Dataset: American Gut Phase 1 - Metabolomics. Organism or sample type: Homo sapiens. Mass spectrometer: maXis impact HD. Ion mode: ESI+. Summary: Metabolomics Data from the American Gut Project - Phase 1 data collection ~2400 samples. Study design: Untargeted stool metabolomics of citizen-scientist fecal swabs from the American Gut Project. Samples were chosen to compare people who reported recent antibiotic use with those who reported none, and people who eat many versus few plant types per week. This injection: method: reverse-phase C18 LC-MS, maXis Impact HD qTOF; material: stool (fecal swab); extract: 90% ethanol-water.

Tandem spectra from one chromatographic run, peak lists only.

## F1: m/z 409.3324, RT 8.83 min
Mz:77.004 | i:14; Mz:98.983 | i:147; Mz:184.075 | i:49; Mz:197.078 | i:45; Mz:198.086 | i:10; Mz:239.129 | i:16; Mz:309.205 | i:10; Mz:311.262 | i:14; Mz:407.330 | i:57; Mz:409.332 | i:999

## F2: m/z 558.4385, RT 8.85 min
Mz:98.984 | i:51; Mz:117.091 | i:127; Mz:123.089 | i:95; Mz:124.085 | i:999; Mz:125.070 | i:58; Mz:125.088 | i:84; Mz:126.065 | i:165; Mz:175.133 | i:78; Mz:186.122 | i:113; Mz:233.180 | i:60

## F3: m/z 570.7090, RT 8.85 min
Mz:117.091 | i:904; Mz:136.057 | i:587; Mz:136.082 | i:555; Mz:138.101 | i:539; Mz:139.086 | i:729; Mz:155.085 | i:508; Mz:201.122 | i:571; Mz:460.286 | i:587; Mz:567.398 | i:999; Mz:568.429 | i:650

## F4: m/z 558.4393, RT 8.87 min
Mz:98.982 | i:44; Mz:114.998 | i:34; Mz:117.091 | i:69; Mz:123.090 | i:181; Mz:124.086 | i:999; Mz:125.088 | i:105; Mz:126.065 | i:182; Mz:259.852 | i:31; Mz:435.360 | i:37; Mz:539.259 | i:31

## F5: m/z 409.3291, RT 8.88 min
Mz:98.983 | i:267; Mz:125.136 | i:24; Mz:184.077 | i:111; Mz:197.078 | i:68; Mz:199.792 | i:24; Mz:225.121 | i:22; Mz:228.096 | i:25; Mz:239.130 | i:28; Mz:407.331 | i:140; Mz:409.332 | i:999

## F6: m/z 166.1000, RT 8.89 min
Mz:84.044 | i:79; Mz:85.040 | i:30; Mz:124.086 | i:798; Mz:125.061 | i:29; Mz:125.079 | i:32; Mz:149.082 | i:54; Mz:150.066 | i:101; Mz:166.097 | i:999

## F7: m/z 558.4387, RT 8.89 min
Mz:98.983 | i:37; Mz:122.069 | i:47; Mz:123.090 | i:73; Mz:124.085 | i:999; Mz:125.071 | i:92; Mz:126.064 | i:238; Mz:168.074 | i:31; Mz:175.132 | i:49; Mz:215.147 | i:37; Mz:241.177 | i:32

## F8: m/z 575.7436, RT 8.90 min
Mz:98.985 | i:258; Mz:117.090 | i:999; Mz:138.088 | i:158; Mz:140.080 | i:213; Mz:175.132 | i:161; Mz:186.120 | i:302; Mz:233.170 | i:402; Mz:291.222 | i:168; Mz:304.247 | i:237; Mz:573.397 | i:165

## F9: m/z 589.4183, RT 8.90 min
Mz:115.075 | i:95; Mz:117.088 | i:161; Mz:154.129 | i:141; Mz:253.047 | i:130; Mz:310.310 | i:183; Mz:421.230 | i:154; Mz:583.084 | i:79; Mz:586.051 | i:106; Mz:586.484 | i:205; Mz:589.422 | i:999

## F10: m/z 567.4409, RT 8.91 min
Mz:98.984 | i:301; Mz:117.092 | i:938; Mz:133.085 | i:331; Mz:175.136 | i:418; Mz:281.290 | i:306; Mz:282.275 | i:362; Mz:299.305 | i:352; Mz:310.308 | i:999; Mz:565.561 | i:581; Mz:567.445 | i:500

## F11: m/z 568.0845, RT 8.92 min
Mz:101.099 | i:150; Mz:117.091 | i:635; Mz:146.111 | i:307; Mz:175.131 | i:999; Mz:233.169 | i:207; Mz:281.291 | i:170; Mz:291.210 | i:157; Mz:310.309 | i:322; Mz:565.579 | i:299; Mz:566.569 | i:184

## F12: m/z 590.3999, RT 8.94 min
Mz:81.027 | i:141; Mz:177.115 | i:129; Mz:234.180 | i:170; Mz:310.307 | i:163; Mz:435.377 | i:137; Mz:585.193 | i:155; Mz:587.479 | i:192; Mz:587.551 | i:155; Mz:588.401 | i:237; Mz:590.397 | i:999

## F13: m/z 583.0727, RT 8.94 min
Mz:81.029 | i:711; Mz:98.982 | i:880; Mz:157.124 | i:559; Mz:175.131 | i:999; Mz:186.122 | i:804; Mz:215.143 | i:567; Mz:233.172 | i:551; Mz:302.206 | i:551; Mz:435.355 | i:516; Mz:580.254 | i:567

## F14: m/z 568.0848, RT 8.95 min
Mz:117.090 | i:999; Mz:146.112 | i:250; Mz:175.133 | i:595; Mz:233.173 | i:334; Mz:282.280 | i:498; Mz:291.210 | i:341; Mz:310.308 | i:896; Mz:312.315 | i:150; Mz:565.353 | i:154; Mz:565.573 | i:551

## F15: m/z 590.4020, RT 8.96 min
Mz:102.068 | i:84; Mz:117.090 | i:223; Mz:175.131 | i:117; Mz:208.133 | i:89; Mz:284.818 | i:98; Mz:291.217 | i:122; Mz:310.311 | i:127; Mz:327.332 | i:101; Mz:587.545 | i:134; Mz:590.403 | i:999

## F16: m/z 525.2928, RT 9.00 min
Mz:91.064 | i:76; Mz:98.981 | i:151; Mz:111.113 | i:90; Mz:128.085 | i:88; Mz:146.909 | i:73; Mz:177.114 | i:78; Mz:303.119 | i:83; Mz:522.599 | i:154; Mz:523.417 | i:78; Mz:525.289 | i:999

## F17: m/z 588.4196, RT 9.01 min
Mz:152.082 | i:608; Mz:154.123 | i:927; Mz:187.114 | i:521; Mz:215.146 | i:999; Mz:233.176 | i:680; Mz:244.166 | i:622; Mz:249.165 | i:565; Mz:435.361 | i:680; Mz:585.462 | i:825; Mz:586.666 | i:637

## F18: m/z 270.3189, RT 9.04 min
Mz:97.067 | i:34; Mz:99.114 | i:40; Mz:161.064 | i:41; Mz:213.074 | i:37; Mz:228.080 | i:32; Mz:230.139 | i:59; Mz:252.188 | i:29; Mz:270.316 | i:999

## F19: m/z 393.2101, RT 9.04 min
Mz:134.098 | i:33; Mz:242.200 | i:27; Mz:262.118 | i:27; Mz:291.300 | i:25; Mz:322.261 | i:64; Mz:345.188 | i:22; Mz:375.187 | i:23; Mz:391.195 | i:44; Mz:391.339 | i:26; Mz:393.207 | i:999

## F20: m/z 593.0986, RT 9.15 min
Mz:81.030 | i:233; Mz:115.074 | i:137; Mz:117.089 | i:999; Mz:118.096 | i:135; Mz:175.132 | i:834; Mz:186.123 | i:296; Mz:233.172 | i:137; Mz:291.221 | i:343; Mz:310.304 | i:151; Mz:591.390 | i:176

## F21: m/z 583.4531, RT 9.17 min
Mz:117.092 | i:103; Mz:146.112 | i:81; Mz:175.131 | i:141; Mz:285.278 | i:68; Mz:398.778 | i:71; Mz:435.354 | i:72; Mz:580.540 | i:52; Mz:581.413 | i:213; Mz:581.915 | i:193; Mz:583.452 | i:999

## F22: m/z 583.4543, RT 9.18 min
Mz:98.985 | i:83; Mz:117.091 | i:44; Mz:152.083 | i:45; Mz:204.157 | i:39; Mz:283.269 | i:37; Mz:580.233 | i:27; Mz:580.546 | i:34; Mz:581.413 | i:135; Mz:581.917 | i:123; Mz:583.456 | i:999

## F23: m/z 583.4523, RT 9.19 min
Mz:98.982 | i:92; Mz:117.089 | i:86; Mz:175.129 | i:95; Mz:291.217 | i:69; Mz:580.242 | i:67; Mz:580.548 | i:53; Mz:581.253 | i:41; Mz:581.415 | i:296; Mz:581.916 | i:129; Mz:583.454 | i:999

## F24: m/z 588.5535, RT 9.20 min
Mz:117.089 | i:332; Mz:118.093 | i:100; Mz:146.111 | i:93; Mz:166.126 | i:82; Mz:175.130 | i:195; Mz:204.157 | i:124; Mz:233.175 | i:158; Mz:585.099 | i:76; Mz:585.467 | i:191; Mz:588.555 | i:999

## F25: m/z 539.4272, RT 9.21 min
Mz:98.982 | i:66; Mz:101.070 | i:103; Mz:102.071 | i:63; Mz:199.912 | i:66; Mz:281.296 | i:161; Mz:282.276 | i:293; Mz:283.280 | i:199; Mz:369.362 | i:68; Mz:537.544 | i:154; Mz:539.429 | i:999

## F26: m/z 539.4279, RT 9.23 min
Mz:76.050 | i:131; Mz:98.982 | i:198; Mz:101.079 | i:188; Mz:177.105 | i:108; Mz:200.906 | i:131; Mz:282.278 | i:999; Mz:299.307 | i:296; Mz:435.362 | i:108; Mz:537.541 | i:481; Mz:539.427 | i:653

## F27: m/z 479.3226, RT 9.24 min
Mz:98.983 | i:999; Mz:116.994 | i:73; Mz:124.934 | i:47; Mz:267.175 | i:135; Mz:431.346 | i:29; Mz:432.352 | i:40; Mz:435.362 | i:223; Mz:436.363 | i:79; Mz:439.827 | i:30; Mz:479.323 | i:381

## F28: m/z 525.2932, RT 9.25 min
Mz:184.088 | i:999; Mz:227.183 | i:541; Mz:254.141 | i:562; Mz:289.210 | i:770; Mz:291.208 | i:541; Mz:407.365 | i:541; Mz:435.352 | i:583; Mz:436.359 | i:645; Mz:468.423 | i:583; Mz:523.613 | i:624

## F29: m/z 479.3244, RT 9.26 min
Mz:98.983 | i:999; Mz:116.991 | i:51; Mz:124.934 | i:36; Mz:267.169 | i:127; Mz:432.364 | i:27; Mz:435.361 | i:109; Mz:436.367 | i:46; Mz:459.288 | i:53; Mz:460.284 | i:32; Mz:479.322 | i:308

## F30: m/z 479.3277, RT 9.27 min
Mz:98.983 | i:999; Mz:178.090 | i:20; Mz:267.172 | i:146; Mz:299.072 | i:22; Mz:311.134 | i:23; Mz:364.182 | i:27; Mz:435.355 | i:164; Mz:436.363 | i:33; Mz:476.325 | i:27; Mz:479.321 | i:328
